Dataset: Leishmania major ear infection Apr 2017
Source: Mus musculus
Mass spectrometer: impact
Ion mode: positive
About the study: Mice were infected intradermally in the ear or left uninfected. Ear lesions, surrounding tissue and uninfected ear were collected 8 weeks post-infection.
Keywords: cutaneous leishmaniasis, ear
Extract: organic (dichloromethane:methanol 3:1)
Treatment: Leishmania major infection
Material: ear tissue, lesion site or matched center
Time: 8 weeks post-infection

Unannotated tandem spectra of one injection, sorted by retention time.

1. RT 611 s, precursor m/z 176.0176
strong (>30%): 84.9660 86.0108 90.9516 95.0174 97.0140 106.9989 113.0334 125.0066 133.9856 134.9470 138.9675 142.9865 151.0823 152.9585 157.9681 158.9747 170.9655 172.9711

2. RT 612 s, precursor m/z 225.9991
strong (>30%): 113.9672 118.9483 136.9587 156.9783 163.9460 174.9875 184.9736
medium (5-30%): 89.9478 90.9541 97.9778 105.9419 132.9844 138.9682 158.9936 175.9869 178.9507 186.9845 188.9851

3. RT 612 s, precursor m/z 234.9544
strong (>30%): 234.9539
medium (5-30%): 81.0434 168.9805 169.9365 174.9971 177.0039 183.9140 185.9346 186.9414 198.9172 201.9272 202.9542 203.9428 204.9525 212.9699 213.9269 214.9236 216.9399

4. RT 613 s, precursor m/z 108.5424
strong (>30%): 87.0104 96.0163
medium (5-30%): 76.0144 77.0060 78.0069 89.9438 94.9967 95.0150 95.0385 95.9940 97.0181 99.9547 104.0022 104.0266 106.0206 106.9661

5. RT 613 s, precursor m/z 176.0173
strong (>30%): 79.0060 84.9667 95.0153 97.0144 106.9974 116.9767 156.9700
medium (5-30%): 86.0081 90.9511 102.9722 125.0062 133.0684 135.0099 143.9915 152.9639 158.9773 164.9899 170.9659

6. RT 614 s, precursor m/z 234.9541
strong (>30%): 234.9552
medium (5-30%): 84.9637 131.9789 142.9862 152.9310 160.9168 169.9317 177.0691 179.9298 183.9126 184.9784 185.9268 186.9359 198.9296 201.9258 203.9475 213.9239 216.9374

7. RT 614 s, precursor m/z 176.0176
strong (>30%): 76.9869 84.9642 86.0107 97.0166 99.0114 103.8865 106.9993 108.9657 125.0091 125.9696 126.0236 128.9561 132.9629 135.0026 136.1024 155.0313 156.9679 170.9744

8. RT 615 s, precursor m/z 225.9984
strong (>30%): 116.9766 138.9685 156.9787 174.9890 184.9713
medium (5-30%): 90.9580 104.9637 108.9655 115.9815 117.9883 118.9486 136.9601 143.9583 145.9340 166.9587 181.9529 188.9792 202.9823

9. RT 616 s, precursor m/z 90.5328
strong (>30%): 76.5229 85.5274
medium (5-30%): 84.5078 87.5131
weak (<5%): 86.0143

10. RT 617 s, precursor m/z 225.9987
strong (>30%): 138.9698 174.9883 184.9717
medium (5-30%): 84.9649 90.9542 113.9697 116.9789 118.9478 131.9783 136.9586 139.9883 156.9761 157.9804 158.9975 163.9441 185.9591 200.9496 208.9415

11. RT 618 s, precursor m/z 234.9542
strong (>30%): 186.9402 203.9252 203.9433 234.9538
medium (5-30%): 151.9318 167.9196 168.9370 169.9282 170.9670 172.9585 183.9089 195.9154 200.9526 201.9280 204.9464 213.9272 216.9395 219.9387

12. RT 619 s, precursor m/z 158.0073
strong (>30%): 79.0039 97.0137 125.0075 133.9845 142.9889
medium (5-30%): 90.9569 104.0014 106.9984 107.9550 108.9626 115.0250 116.9804 124.9782 125.9661 131.9793 134.9503 134.9845 135.9465

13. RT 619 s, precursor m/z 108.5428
strong (>30%): 87.0111 96.0149
medium (5-30%): 86.0004 90.9535 94.9978 95.0176 97.0177 98.9602 104.0007 105.0128
weak (<5%): 92.8734

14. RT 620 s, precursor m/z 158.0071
strong (>30%): 79.0038 97.0127 125.0083 142.9907
medium (5-30%): 88.9905 90.9544 97.9731 104.0012 106.9972 108.9669 113.9688 115.9808 116.9821 118.9494 131.9815 133.9861 134.9464 136.9555

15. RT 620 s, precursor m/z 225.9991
strong (>30%): 138.9688 153.9591 158.9933 166.9661 174.9894 184.9754
medium (5-30%): 84.9650 90.9512 97.9771 116.9644 118.9477 156.9786 181.9659 185.9727 202.9588 203.9429 209.9362 219.0210

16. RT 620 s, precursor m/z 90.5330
strong (>30%): 77.8727 78.0027 87.0112 88.0307
medium (5-30%): 78.0719 88.9129

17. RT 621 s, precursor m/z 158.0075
strong (>30%): 79.0043 90.9538 97.0137 106.9970 116.9827 125.0083 133.9849 142.9887
medium (5-30%): 74.9615 88.9567 101.0062 104.0004 108.9651 113.9693 118.9491 124.9724 135.9495 143.9886

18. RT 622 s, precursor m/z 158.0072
strong (>30%): 79.0045 90.9542 97.0145 106.9984 125.0068 133.9846 142.9906
medium (5-30%): 89.9474 97.9752 104.0011 106.9698 108.9644 113.9710 115.9791 116.9807 118.9498 124.9795 143.9885

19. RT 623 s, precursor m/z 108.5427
strong (>30%): 87.0099 96.0162 104.0009 105.0195
medium (5-30%): 83.0581 84.0193 85.9887 86.0122 88.0158 94.0136 94.9962 96.9927 99.9537

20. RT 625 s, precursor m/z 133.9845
strong (>30%): 124.9785 133.9863
medium (5-30%): 79.0031 88.0284 88.9997 97.9626 99.0069 106.0680 115.9764 116.0366 116.9390 123.9733 125.9649

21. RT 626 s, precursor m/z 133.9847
strong (>30%): 97.0148 115.0091 115.9730 116.9373 133.9858
medium (5-30%): 86.9705 88.9889 90.9550 92.9511 94.9992 98.0037 105.0390 106.0362 107.0182 118.0669 125.0007

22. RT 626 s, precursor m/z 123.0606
strong (>30%): 80.0568 123.0604
medium (5-30%): 79.0023 81.0776 88.9984 89.9958 91.0275 94.9097 95.0895 96.0522 97.0127 102.0171 104.9294 105.0720 105.9372 106.0307 106.9705 112.0427

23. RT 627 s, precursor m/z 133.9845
strong (>30%): 115.9740 133.9825
medium (5-30%): 78.9919 79.0052 87.1049 91.0582 92.9089 92.9503 94.9977 99.0066 107.0020 114.9821 116.9349 118.0728 123.0184 125.0129 128.9666

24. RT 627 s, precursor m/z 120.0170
strong (>30%): 97.0007
medium (5-30%): 78.9925 94.9587 96.0270 115.0106
weak (<5%): 89.9672 90.9538 99.0117 114.9643

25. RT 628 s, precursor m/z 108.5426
strong (>30%): 87.0115 96.0166 104.0027
medium (5-30%): 80.0681 85.9912 88.0306 95.0184 95.9960 103.9302 104.8899

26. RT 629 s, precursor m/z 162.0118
strong (>30%): 84.9671 133.9839 142.9891
medium (5-30%): 78.9896 86.9371 88.9594 89.0136 90.9546 95.0007 97.0106 113.1412 116.9810 118.9519 138.9666 143.9856 146.0291 147.0844 154.9901

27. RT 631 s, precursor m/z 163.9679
strong (>30%): 133.9849 142.9903
medium (5-30%): 74.9586 81.0754 84.9672 90.9546 97.0090 104.0023 108.0631 115.9726 116.9341 117.9920 120.0838 124.9524 138.0470 138.9992 154.9604 163.9676
